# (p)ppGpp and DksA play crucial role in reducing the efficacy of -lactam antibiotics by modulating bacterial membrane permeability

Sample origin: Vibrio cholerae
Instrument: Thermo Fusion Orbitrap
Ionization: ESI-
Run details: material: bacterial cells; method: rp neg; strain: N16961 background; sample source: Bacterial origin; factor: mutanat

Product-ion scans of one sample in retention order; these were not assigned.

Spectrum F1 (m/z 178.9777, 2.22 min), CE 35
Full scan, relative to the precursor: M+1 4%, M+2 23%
m/z Height
134.9875 100
90.9978 88
94.9925 11
97.1075 10
57.0095 10
110.9030 9
86.0589 9
106.0833 9
74.9677 9
132.0913 9
130.0204 9
54.9269 8
53.0545 8
53.9956 8

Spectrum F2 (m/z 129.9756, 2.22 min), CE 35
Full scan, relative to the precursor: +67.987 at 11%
m/z Height
61.9881 100

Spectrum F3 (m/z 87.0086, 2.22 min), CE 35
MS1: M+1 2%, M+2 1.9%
m/z Height
81.5997 100
84.9719 98

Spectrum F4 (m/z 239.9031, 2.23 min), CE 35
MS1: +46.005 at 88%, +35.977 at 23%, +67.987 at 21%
m/z Height
97.9213 100
128.2081 84
129.7783 84
56.2204 83
152.2136 83
94.5845 79
55.7554 78
89.7001 76
55.2288 72

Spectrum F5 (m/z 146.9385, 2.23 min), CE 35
m/z Height
61.9881 100

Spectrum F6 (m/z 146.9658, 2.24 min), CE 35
m/z Height
61.9881 100

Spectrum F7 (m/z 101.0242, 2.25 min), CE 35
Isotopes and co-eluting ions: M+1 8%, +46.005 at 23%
m/z Height
56.1327 100
63.1220 93
74.5094 90
89.6549 89
92.1322 81
67.8401 81
69.4657 79

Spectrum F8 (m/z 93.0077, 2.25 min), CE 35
m/z Height
55.4465 100
85.3820 96
86.5872 95
61.5095 94
53.8869 94
64.4828 92
58.4955 91
53.9151 89
55.4112 85
85.8070 84
73.7670 84
53.0402 84
73.3993 82

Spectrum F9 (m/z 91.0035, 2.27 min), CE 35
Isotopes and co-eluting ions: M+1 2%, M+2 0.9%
m/z Height
85.0879 100
71.3432 98
74.4146 94
72.2936 89
81.5242 88
76.6496 86
71.0684 83
85.2829 79

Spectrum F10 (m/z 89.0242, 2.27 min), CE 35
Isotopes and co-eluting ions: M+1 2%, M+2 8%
m/z Height
89.0241 100
60.1673 20
60.8883 20
81.9354 19
51.6598 18
64.8058 16
77.3100 15

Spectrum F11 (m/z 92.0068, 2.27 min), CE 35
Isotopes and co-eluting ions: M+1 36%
m/z Height
69.7622 100
88.9068 86
59.3023 86
55.5382 84
84.4209 84
59.7612 79
61.9710 77
76.2075 76
59.5122 74
82.2362 74

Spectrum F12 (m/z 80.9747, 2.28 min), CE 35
m/z Height
76.3373 100
52.5606 88

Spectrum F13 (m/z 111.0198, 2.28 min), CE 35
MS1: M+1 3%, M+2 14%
m/z Height
111.0195 100
94.1599 52
70.5172 50
82.5445 49
50.2758 48
67.3592 48
73.5242 48
83.7645 45
55.1799 44
68.4896 43
85.0367 42
58.3419 42
100.0361 41
55.3950 41

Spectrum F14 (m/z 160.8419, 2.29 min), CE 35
m/z Height
150.0040 100
149.9841 89
149.9973 84
122.0809 82
150.0103 74
160.8413 74
149.9716 72
136.1806 66
61.9923 63
66.9382 63

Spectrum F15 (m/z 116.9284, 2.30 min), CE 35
m/z Height
99.9255 100
116.9282 89
73.0292 33

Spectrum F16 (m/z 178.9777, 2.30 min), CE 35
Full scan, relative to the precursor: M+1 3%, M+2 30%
m/z Height
134.9876 100
90.9978 96
78.9058 11
53.8975 10
94.9927 10
107.1227 10
158.9030 10
115.0093 9

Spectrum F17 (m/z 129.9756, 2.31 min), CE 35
m/z Height
61.9881 100

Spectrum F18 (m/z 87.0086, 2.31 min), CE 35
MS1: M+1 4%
m/z Height
85.0480 100
79.7035 93
61.1841 93
80.4753 91
78.1467 91
58.1658 90
85.4302 87
58.6280 87
70.6190 86
57.6287 85
75.0923 84
58.5946 79

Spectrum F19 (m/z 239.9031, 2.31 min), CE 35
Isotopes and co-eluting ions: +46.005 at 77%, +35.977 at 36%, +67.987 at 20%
m/z Height
59.3963 100
112.8757 99
73.7516 97
77.2811 95
141.4403 91
76.7307 88
64.7354 88
71.4166 87
151.5297 87
81.4320 84
55.3089 82
119.3217 82
81.0317 79
67.4036 79
138.9943 78

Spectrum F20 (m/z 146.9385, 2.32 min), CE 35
m/z Height
61.9881 100

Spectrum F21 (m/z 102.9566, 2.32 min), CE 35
m/z Height
65.7074 100
57.0118 99
56.5450 95
65.9287 95
66.8200 93
81.6271 88
60.5218 84
67.2003 81
69.3130 81

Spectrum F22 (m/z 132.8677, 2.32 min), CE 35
m/z Height
132.8678 100
96.9112 50
56.0687 46
87.8613 45
77.0081 45

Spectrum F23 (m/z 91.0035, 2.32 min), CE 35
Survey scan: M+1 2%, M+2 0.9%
m/z Height
79.3621 100
86.2037 96
55.5299 92
70.6145 91
87.5118 87
85.1718 87
61.2707 86
67.1607 86

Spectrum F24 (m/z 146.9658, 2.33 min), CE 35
m/z Height
61.9881 100

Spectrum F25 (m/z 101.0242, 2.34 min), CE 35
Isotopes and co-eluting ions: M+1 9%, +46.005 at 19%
m/z Height
83.5073 100
60.8991 93
82.8350 93
59.2769 89
70.8956 89
78.9560 87
82.2353 87

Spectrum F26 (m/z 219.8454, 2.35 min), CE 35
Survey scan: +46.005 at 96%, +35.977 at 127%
m/z Height
129.8666 100
53.0171 55
85.1106 54
201.0669 54
107.8947 49

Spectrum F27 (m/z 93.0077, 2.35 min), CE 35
m/z Height
91.0502 100
70.0392 95
70.1412 93
62.5390 91
61.9978 84
77.8422 84
53.7596 82
69.7829 80
62.7763 74

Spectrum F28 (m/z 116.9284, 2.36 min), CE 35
m/z Height
99.9255 100
116.9282 67
73.0290 10

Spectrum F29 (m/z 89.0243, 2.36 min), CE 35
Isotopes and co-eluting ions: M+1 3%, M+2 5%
m/z Height
89.0240 100
57.5460 17
74.5579 17
51.0511 16
86.7008 16

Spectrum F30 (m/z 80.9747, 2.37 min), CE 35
m/z Height
56.7503 100
63.7165 87
50.2983 84
63.8328 81
76.5625 80

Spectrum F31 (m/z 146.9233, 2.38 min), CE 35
m/z Height
61.9881 100

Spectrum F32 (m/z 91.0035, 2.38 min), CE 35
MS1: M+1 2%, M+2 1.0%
m/z Height
58.8903 100
59.7440 88
88.7062 87
60.3990 82

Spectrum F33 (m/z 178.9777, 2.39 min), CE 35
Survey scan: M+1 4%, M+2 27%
m/z Height
90.9978 100
134.9877 96
144.8155 12
147.0489 11
69.0324 11
114.8832 10
66.9814 10
145.0787 10

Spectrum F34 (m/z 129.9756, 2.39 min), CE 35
m/z Height
61.9881 100

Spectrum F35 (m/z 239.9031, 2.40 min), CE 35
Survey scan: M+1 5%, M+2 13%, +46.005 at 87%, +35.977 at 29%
m/z Height
173.5548 100
122.2336 68
91.9761 63
185.9577 62
122.6611 57
73.8720 57
65.0702 57
115.5988 54
50.8606 49
118.1640 49
50.2788 48

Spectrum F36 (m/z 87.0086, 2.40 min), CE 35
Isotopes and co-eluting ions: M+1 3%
m/z Height
61.4812 100
77.9588 95
51.7595 92
72.8180 87
83.1343 87
51.7768 84

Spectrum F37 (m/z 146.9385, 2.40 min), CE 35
m/z Height
61.9881 100

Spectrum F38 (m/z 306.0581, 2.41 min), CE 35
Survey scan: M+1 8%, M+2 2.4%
m/z Height
61.9881 100

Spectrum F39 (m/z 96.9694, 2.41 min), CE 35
m/z Height
78.9588 100
79.9571 93
86.1149 5
77.0728 5

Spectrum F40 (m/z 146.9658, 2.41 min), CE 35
m/z Height
61.9881 100

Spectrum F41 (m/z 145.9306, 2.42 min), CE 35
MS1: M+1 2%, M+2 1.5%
m/z Height
61.9879 100
53.4909 71
101.9334 70
138.6634 67
82.9273 65
131.2304 63
63.4322 60
84.2089 57
60.4231 55
58.3254 52
81.4594 52
58.7349 51

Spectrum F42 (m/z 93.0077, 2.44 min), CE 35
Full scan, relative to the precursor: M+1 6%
m/z Height
62.4328 100
78.4743 94
83.4953 92
67.1544 91
52.7280 91
77.7810 83
51.8794 80
66.5161 80
67.9474 78
62.4872 76

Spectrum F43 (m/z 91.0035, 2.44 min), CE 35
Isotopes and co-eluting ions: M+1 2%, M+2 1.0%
m/z Height
68.1606 100
84.2859 92
76.5626 76

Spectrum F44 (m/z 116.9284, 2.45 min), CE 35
m/z Height
99.9255 100
116.9282 71
73.0289 6
59.0133 3

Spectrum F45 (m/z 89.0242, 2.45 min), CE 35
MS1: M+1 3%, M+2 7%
m/z Height
89.0241 100
87.0871 12
82.8853 12
78.0179 11
71.0983 11

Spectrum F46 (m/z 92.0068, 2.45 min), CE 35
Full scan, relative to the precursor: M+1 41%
m/z Height
66.5911 100
79.4479 75
58.2498 72
56.4644 70
74.5083 69
66.0041 68
89.2775 64
73.3374 61
77.1109 61
87.6530 61

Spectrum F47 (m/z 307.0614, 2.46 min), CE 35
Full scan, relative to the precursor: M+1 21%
m/z Height
61.9881 100
214.9260 4

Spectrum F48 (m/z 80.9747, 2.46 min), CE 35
m/z Height
54.5454 100
70.6332 82
51.7418 81
61.1372 80
52.6011 80
53.1904 79
72.4378 75
52.7610 73

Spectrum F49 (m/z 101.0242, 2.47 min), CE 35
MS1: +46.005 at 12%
m/z Height
80.9428 100
51.9450 87
87.2379 87
75.4016 87
92.3566 80

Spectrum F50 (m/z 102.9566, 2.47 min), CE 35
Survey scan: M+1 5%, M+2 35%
m/z Height
66.1545 100
63.5434 80
70.5859 72

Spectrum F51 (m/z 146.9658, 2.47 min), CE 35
m/z Height
61.9881 100

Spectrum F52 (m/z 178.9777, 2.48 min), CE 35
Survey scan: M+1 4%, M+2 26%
m/z Height
134.9876 100
90.9978 86
165.7940 10
86.1089 9

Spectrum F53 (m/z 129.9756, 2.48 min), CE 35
m/z Height
61.9881 100

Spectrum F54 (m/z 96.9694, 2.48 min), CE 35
m/z Height
78.9588 100
79.9571 95
51.9579 5
57.0834 5

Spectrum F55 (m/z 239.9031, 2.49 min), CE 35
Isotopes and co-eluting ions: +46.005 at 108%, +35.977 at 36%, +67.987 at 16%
m/z Height
51.9687 100
61.4425 94
85.1190 92
141.2961 85
112.3664 85
97.2516 85
125.0288 83
67.3926 75

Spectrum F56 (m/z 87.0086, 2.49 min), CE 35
m/z Height
61.1423 100
84.6921 87
69.3034 83
55.9405 80
84.9425 80
50.5323 74
77.2926 71

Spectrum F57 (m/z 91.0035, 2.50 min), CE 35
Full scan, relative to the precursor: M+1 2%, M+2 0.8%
m/z Height
52.8487 100
56.9722 97
54.1028 97
81.8700 88

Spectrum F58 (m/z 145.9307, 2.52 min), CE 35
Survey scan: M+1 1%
m/z Height
101.9332 100
61.9879 99
111.9965 65
124.8260 63
123.3360 62
74.7413 61
98.5470 60
53.6675 55
106.6901 54
76.8451 54

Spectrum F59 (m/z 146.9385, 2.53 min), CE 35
m/z Height
61.9881 100

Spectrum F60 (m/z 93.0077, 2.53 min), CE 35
m/z Height
80.4733 100
59.9901 99
63.5490 94
63.3651 87
86.4560 83
50.4188 79

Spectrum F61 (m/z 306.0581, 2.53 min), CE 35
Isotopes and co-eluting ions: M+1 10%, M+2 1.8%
m/z Height
61.9881 100

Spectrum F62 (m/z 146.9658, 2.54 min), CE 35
m/z Height
61.9881 100

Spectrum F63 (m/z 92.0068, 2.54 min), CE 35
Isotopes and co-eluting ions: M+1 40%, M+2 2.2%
m/z Height
74.4964 100
67.4559 92
52.3554 83
